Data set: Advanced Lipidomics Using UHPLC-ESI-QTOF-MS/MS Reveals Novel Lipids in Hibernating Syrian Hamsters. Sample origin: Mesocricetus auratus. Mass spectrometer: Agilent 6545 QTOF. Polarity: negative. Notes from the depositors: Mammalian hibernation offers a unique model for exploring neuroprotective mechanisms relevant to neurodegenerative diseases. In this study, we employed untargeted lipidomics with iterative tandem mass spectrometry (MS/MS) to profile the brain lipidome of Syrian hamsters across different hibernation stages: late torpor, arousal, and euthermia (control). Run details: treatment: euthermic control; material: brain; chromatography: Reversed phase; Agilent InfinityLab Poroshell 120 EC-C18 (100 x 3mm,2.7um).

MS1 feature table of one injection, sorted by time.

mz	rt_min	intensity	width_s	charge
102.974	11.71	1.1e3	34	-
1002.646	11.71	1.1e3	2	-
945.688	11.71	1.1e3	3	-
359.030	11.71	8.0e2	3	-
689.538	11.72	4.4e3	3	1
441.262	11.72	3.8e3	16	1
521.274	11.72	3.7e3	17	1
429.013	11.72	1.7e3	9	-
942.632	11.72	1.7e3	2	-
555.347	11.72	1.6e3	10	-
889.695	11.72	1.6e3	3	1
483.302	11.72	1.5e3	16	-
426.365	11.72	1.5e3	19	-
583.371	11.72	1.4e3	4	-
445.256	11.72	1.3e3	8	-
489.251	11.72	1.2e3	15	-
130.943	11.72	1.0e3	4	-
441.033	11.72	9.7e2	6	-
725.567	11.72	8.9e2	3	-
726.549	11.72	7.7e2	4	-
782.650	11.73	4.7e3	3	1
918.669	11.73	4.2e3	2	1
460.329	11.73	4.1e3	33	-
511.016	11.73	3.4e3	10	-
347.010	11.73	3.1e3	11	-
582.369	11.73	3.0e3	9	1
519.349	11.73	2.2e3	23	1
924.673	11.73	2.2e3	3	-
934.664	11.73	2.2e3	6	-
724.578	11.73	1.9e3	12	-
671.556	11.73	1.8e3	3	-
297.279	11.73	1.8e3	33	-
518.384	11.73	1.3e3	4	-
116.972	11.73	1.3e3	11	-
675.022	11.73	1.3e3	9	-
419.238	11.73	1.1e3	13	-
696.611	11.73	1.1e3	7	-
412.277	11.73	1.0e3	19	-
171.138	11.73	9.8e2	42	-
655.561	11.73	9.7e2	3	-
836.657	11.74	5.4e3	3	1
974.655	11.74	4.8e3	3	1
455.277	11.74	4.0e3	12	1
659.480	11.74	1.8e3	3	-
668.583	11.74	1.7e3	3	1
939.671	11.74	1.0e3	3	-
630.549	11.74	1.0e3	2	-
789.622	11.74	9.8e2	5	-
393.171	11.74	9.7e2	4	-
557.346	11.74	9.5e2	5	-
796.583	11.74	5.0e3	5	1
968.596	11.74	3.2e3	5	1
699.478	11.74	2.8e3	25	-
608.561	11.74	2.6e3	3	1
499.274	11.74	1.8e3	30	-
447.269	11.74	1.5e3	13	-
1050.598	11.74	1.5e3	5	1
644.538	11.74	1.4e3	3	-
602.343	11.74	8.5e2	2	-
960.587	11.74	7.5e2	2	-
793.559	11.75	4.8e3	3	-
834.562	11.75	3.8e3	3	-
723.577	11.75	2.7e3	36	-
871.576	11.75	2.0e3	3	1
916.564	11.75	1.5e3	3	1
240.968	11.75	9.5e2	8	-
757.582	11.75	9.1e2	2	-
405.285	11.75	8.1e2	6	-
751.570	11.76	4.5e3	18	-
828.655	11.76	2.9e3	3	1
766.574	11.76	1.9e3	5	1
833.631	11.76	1.9e3	3	-
102.931	11.76	1.2e3	15	-
110.991	11.76	9.8e2	10	-
1106.586	11.77	5.3e3	4	1
794.649	11.77	4.8e3	3	1
116.928	11.77	2.7e3	15	-
897.591	11.77	2.0e3	4	1
936.674	11.77	1.9e3	3	1
958.565	11.77	1.5e3	3	1
119.923	11.77	1.4e3	14	-
1580.138	11.77	1.3e3	2	-
232.169	11.77	1.2e3	18	-
808.588	11.77	1.2e3	3	-
101.060	11.77	9.8e2	5	-
856.297	11.77	9.5e2	2	-
759.499	11.77	9.1e2	9	-
678.603	11.77	9.0e2	3	-
801.662	11.77	7.8e2	3	-
904.654	11.78	3.9e3	3	1
836.535	11.78	3.7e3	3	1
863.554	11.78	3.6e3	4	-
650.302	11.78	3.5e3	4	1
889.676	11.78	2.5e3	3	-
887.698	11.78	2.4e3	3	-
685.495	11.78	2.1e3	4	1
918.539	11.78	1.9e3	3	1
568.298	11.78	1.9e3	4	-
732.305	11.78	1.9e3	4	-
565.438	11.78	1.7e3	4	-
1559.159	11.78	1.3e3	2	-
628.320	11.78	1.3e3	3	-
783.597	11.78	1.3e3	3	-
1000.540	11.78	1.1e3	2	-
1230.577	11.78	1.0e3	2	-
868.001	11.78	8.1e2	5	-
819.576	11.79	5.5e3	4	-
470.301	11.79	2.0e3	21	-
1188.590	11.79	1.9e3	5	1
884.577	11.79	1.8e3	2	1
134.894	11.79	1.6e3	4	-
710.322	11.79	1.2e3	4	-
792.325	11.79	1.2e3	3	-
814.307	11.79	1.1e3	3	-
366.269	11.79	9.9e2	11	-
120.039	11.79	9.2e2	2	-
421.202	11.79	7.9e2	4	-
970.718	11.79	3.0e3	3	1
760.584	11.79	2.1e3	4	-
868.606	11.79	2.0e3	10	-
667.562	11.79	1.9e3	2	-
440.381	11.79	1.1e3	21	-
205.159	11.79	1.0e3	8	-
242.176	11.79	9.8e2	58	-
567.437	11.79	8.7e2	2	-
213.185	11.79	8.7e2	4	-
213.058	11.80	5.8e3	45	1
784.547	11.80	3.8e3	3	1
808.665	11.80	1.5e3	3	-
829.584	11.80	1.5e3	10	-
848.638	11.81	5.8e3	2	-
408.283	11.81	5.3e3	44	-
869.635	11.81	4.9e3	3	1
703.507	11.81	4.0e3	2	-
690.603	11.81	4.0e3	3	1
1056.571	11.81	3.6e3	2	-
411.277	11.81	3.5e3	68	-
313.077	11.81	3.3e3	3	-
165.040	11.81	2.8e3	2	-
922.660	11.81	2.3e3	3	-
900.640	11.81	2.1e3	2	-
601.341	11.81	1.8e3	38	-
240.060	11.81	1.5e3	2	-
132.922	11.81	1.4e3	15	-
803.641	11.81	1.2e3	5	-
872.679	11.82	5.4e3	3	-
875.656	11.82	4.0e3	3	1
928.670	11.82	3.2e3	3	1
813.536	11.82	3.1e3	3	1
856.642	11.82	2.5e3	3	-
758.573	11.82	1.9e3	2	-
954.687	11.82	1.5e3	2	-
519.370	11.82	1.4e3	6	-
600.346	11.82	1.3e3	32	-
306.217	11.82	1.1e3	29	-
806.625	11.83	2.3e3	5	1
1459.129	11.83	1.7e3	2	-
1506.123	11.83	1.5e3	2	1
784.585	11.83	1.3e3	2	-
722.637	11.83	1.2e3	2	-
789.616	11.83	1.2e3	3	-
1484.140	11.84	2.4e3	3	1
653.498	11.84	1.3e3	15	-
990.675	11.84	1.1e3	4	-
910.677	11.84	5.2e3	4	1
1598.299	11.84	4.9e3	2	1
1116.868	11.84	4.8e3	3	1
898.675	11.84	3.3e3	4	1
870.663	11.84	2.8e3	2	-
1090.849	11.84	2.7e3	3	1
934.664	11.84	2.6e3	2	1
956.703	11.84	2.5e3	4	1
1110.821	11.84	2.3e3	3	1
1103.730	11.84	1.9e3	2	1
952.723	11.84	1.5e3	3	1
964.668	11.84	1.3e3	4	-
1579.230	11.84	1.2e3	2	-
924.690	11.85	5.8e3	4	1
1102.852	11.85	5.5e3	3	1
1080.901	11.85	5.0e3	3	1
1150.852	11.85	4.6e3	3	1
1082.915	11.85	4.5e3	3	1
1136.837	11.85	4.0e3	3	1
1130.884	11.85	3.3e3	3	1
1164.868	11.85	3.1e3	3	1
1076.837	11.85	2.9e3	3	1
1124.835	11.85	2.9e3	3	1
1646.295	11.85	2.8e3	2	1
1672.312	11.85	2.5e3	2	1
1054.886	11.85	2.4e3	3	1
982.655	11.85	2.3e3	3	1
1636.231	11.85	2.2e3	3	1
916.670	11.85	2.2e3	3	1
1510.155	11.85	2.1e3	3	1
930.685	11.85	1.9e3	4	1
878.578	11.85	1.8e3	7	1
551.504	11.85	1.8e3	40	-
1122.822	11.85	1.6e3	2	-
1662.247	11.85	1.6e3	3	1
1144.898	11.85	1.5e3	3	1
914.686	11.85	1.4e3	3	-
454.397	11.85	1.2e3	31	-
944.699	11.85	1.1e3	5	-
1533.141	11.85	8.5e2	3	-
1129.746	11.86	2.0e3	2	-
1604.241	11.86	1.7e3	3	1
815.624	11.86	1.4e3	2	-
682.533	11.86	1.1e3	8	-
425.362	11.87	3.7e3	33	-
640.586	11.87	3.5e3	4	1
610.576	11.87	3.3e3	4	1
904.593	11.87	3.1e3	5	1
879.620	11.87	2.6e3	2	-
943.644	11.87	2.0e3	6	1
922.644	11.87	1.3e3	2	-
1022.671	11.88	5.5e3	5	1
962.651	11.88	3.6e3	5	1
1044.654	11.88	2.8e3	5	1
389.290	11.88	1.9e3	5	-
340.329	11.88	1.6e3	32	-
916.627	11.88	1.1e3	4	-
635.525	11.88	9.5e2	2	-
221.153	11.88	8.4e2	5	-
1070.669	11.89	5.4e3	5	1
293.176	11.89	5.1e3	397	1
419.301	11.89	4.5e3	24	1
453.393	11.89	3.7e3	34	-
918.669	11.89	3.6e3	3	-
839.554	11.89	2.5e3	8	-
830.671	11.89	2.4e3	4	1
812.535	11.89	1.8e3	3	-
415.306	11.89	1.6e3	3	-
696.613	11.89	1.1e3	2	-
1130.690	11.89	8.2e2	2	-
1000.583	11.89	5.5e3	3	1
850.674	11.89	5.0e3	3	1
523.330	11.89	4.5e3	16	1
417.321	11.89	4.4e3	5	1
856.687	11.89	4.0e3	3	1
282.251	11.89	3.2e3	398	-
675.541	11.89	3.1e3	11	1
856.605	11.89	2.5e3	16	-
691.552	11.89	2.4e3	5	1
1082.587	11.89	2.0e3	2	-
1152.672	11.89	1.8e3	4	-
740.639	11.89	1.8e3	3	-
843.595	11.89	1.7e3	13	-
519.370	11.89	1.6e3	14	-
796.665	11.89	1.5e3	2	-
803.643	11.89	1.4e3	4	-
519.348	11.89	1.4e3	25	-
852.562	11.89	1.2e3	7	-
132.922	11.89	9.8e2	3	-
285.221	11.90	4.8e3	3	-
303.231	11.90	4.2e3	3	-
752.550	11.90	3.9e3	2	1
724.518	11.90	3.9e3	2	1
899.772	11.90	2.8e3	3	1
682.511	11.90	2.8e3	2	-
927.801	11.90	2.2e3	3	1
945.600	11.90	1.7e3	8	-
663.527	11.90	1.6e3	3	-
511.016	11.90	1.6e3	4	-
648.285	11.90	1.5e3	2	-
347.010	11.90	1.4e3	4	-
122.968	11.90	1.4e3	4	-
501.270	11.90	1.3e3	11	-
670.597	11.90	1.3e3	3	-
447.269	11.90	1.2e3	4	-
743.613	11.90	1.1e3	3	-
533.387	11.90	1.1e3	3	-
419.238	11.90	8.6e2	3	-
848.806	11.91	5.0e3	3	1
732.576	11.91	4.3e3	5	1
676.598	11.91	4.1e3	3	1
638.574	11.91	2.4e3	3	-
165.040	11.91	2.1e3	3	-
877.697	11.91	1.6e3	2	-
613.361	11.91	1.5e3	38	-
171.065	11.91	1.0e3	3	-
697.544	11.91	1.0e3	5	-
668.591	11.91	9.9e2	2	-
636.592	11.92	3.7e3	3	1
618.582	11.92	3.2e3	4	1
1564.247	11.92	3.2e3	2	1
1086.858	11.92	2.3e3	2	1
1100.873	11.92	2.1e3	2	-
1134.858	11.92	1.7e3	3	1
854.670	11.92	1.7e3	2	-
223.081	11.92	1.3e3	27	-
874.823	11.92	1.3e3	2	-
752.612	11.92	1.1e3	5	-
611.365	11.92	9.6e2	6	-
1092.937	11.93	4.8e3	3	1
972.671	11.93	4.3e3	3	1
892.692	11.93	4.2e3	5	1
1064.906	11.93	3.9e3	2	1
1618.340	11.93	3.9e3	2	1
896.643	11.93	2.9e3	3	-
1136.677	11.93	2.3e3	3	1
1114.695	11.93	2.2e3	2	-
769.621	11.93	2.1e3	2	-
1006.677	11.93	1.8e3	2	-
792.591	11.93	1.7e3	5	-
929.649	11.93	1.6e3	2	-
1120.842	11.93	1.4e3	2	1
1178.665	11.93	1.4e3	2	-
928.599	11.93	1.3e3	2	-
1117.699	11.94	3.6e3	3	1
927.675	11.94	3.1e3	2	1
890.592	11.94	2.4e3	3	1
625.562	11.94	1.7e3	3	-
157.122	11.94	1.1e3	12	-
213.185	11.94	9.4e2	7	-
508.356	11.94	4.1e3	28	-
624.571	11.94	3.9e3	27	-
661.536	11.94	2.2e3	11	1
809.584	11.94	1.9e3	8	-
593.408	11.94	1.8e3	10	-
383.173	11.94	1.1e3	10	-
553.498	11.95	5.0e3	3	1
695.629	11.95	4.2e3	3	1
930.642	11.95	2.9e3	6	1
599.344	11.95	2.8e3	29	-
936.592	11.95	1.4e3	3	-
771.456	11.95	1.3e3	12	-
758.591	11.96	5.0e3	4	1
765.624	11.96	4.7e3	6	-
644.598	11.96	4.6e3	3	1
1050.703	11.96	4.3e3	3	1
1056.901	11.96	4.1e3	3	1
986.659	11.96	3.7e3	3	1
710.628	11.96	3.6e3	4	1
990.682	11.96	2.8e3	3	1
1072.684	11.96	2.6e3	4	1
1128.673	11.96	2.5e3	4	1
684.612	11.96	2.5e3	3	-
1106.691	11.96	1.6e3	3	-
1582.259	11.96	1.6e3	2	1
727.570	11.96	1.5e3	6	-
738.595	11.96	1.5e3	22	-
1170.661	11.96	1.4e3	2	-
918.685	11.96	1.4e3	3	-
354.344	11.96	1.3e3	21	-
946.660	11.96	1.3e3	2	-
1040.665	11.96	1.3e3	3	-
1084.932	11.97	5.5e3	3	1
1602.328	11.97	4.5e3	2	1
854.589	11.97	3.7e3	4	1
1078.852	11.97	3.5e3	3	1
893.671	11.97	3.3e3	2	-
681.529	11.97	3.2e3	10	-
1092.866	11.97	3.0e3	3	1
1000.736	11.97	3.0e3	2	1
1106.880	11.97	2.9e3	3	1
1628.344	11.97	2.7e3	2	-
932.703	11.97	2.7e3	3	-
1126.851	11.97	2.5e3	3	1
959.639	11.97	2.2e3	3	-
1112.837	11.97	2.2e3	2	1
1140.866	11.97	2.2e3	2	-
918.640	11.97	2.2e3	3	-
1110.947	11.97	2.0e3	2	-
1082.916	11.97	1.8e3	2	-
958.716	11.97	1.4e3	2	-
853.643	11.97	1.1e3	3	-
426.366	11.97	1.0e3	4	-
981.704	11.98	2.9e3	2	-
824.579	11.98	2.6e3	4	1
667.515	11.98	2.4e3	16	1
509.352	11.98	2.2e3	44	-
509.456	11.98	2.2e3	22	-
1118.884	11.98	2.1e3	3	1
857.607	11.98	1.9e3	11	1
1152.868	11.98	1.8e3	2	-
1131.762	11.98	1.5e3	2	-
1120.664	11.98	1.2e3	4	-
906.596	11.98	1.2e3	3	-
673.541	11.98	1.2e3	3	-
880.600	11.99	4.7e3	4	1
1052.767	11.99	3.8e3	2	1
695.546	11.99	3.3e3	21	-
1096.933	11.99	2.9e3	2	1
766.627	11.99	2.8e3	5	-
883.608	11.99	2.6e3	3	1
1038.665	11.99	2.4e3	6	1
1104.869	11.99	2.2e3	4	1
920.681	11.99	2.2e3	4	1
912.698	11.99	2.0e3	3	-
1138.854	11.99	2.0e3	3	-
1068.902	11.99	1.9e3	2	-
224.027	11.99	1.6e3	2	-
998.657	11.99	1.5e3	2	-
1012.646	11.99	1.5e3	4	-
423.297	11.99	1.5e3	153	-
1124.837	11.99	1.4e3	2	-
1058.671	11.99	5.8e3	3	1
976.667	11.99	5.1e3	3	1
481.425	11.99	4.2e3	31	1
467.409	11.99	3.4e3	12	-
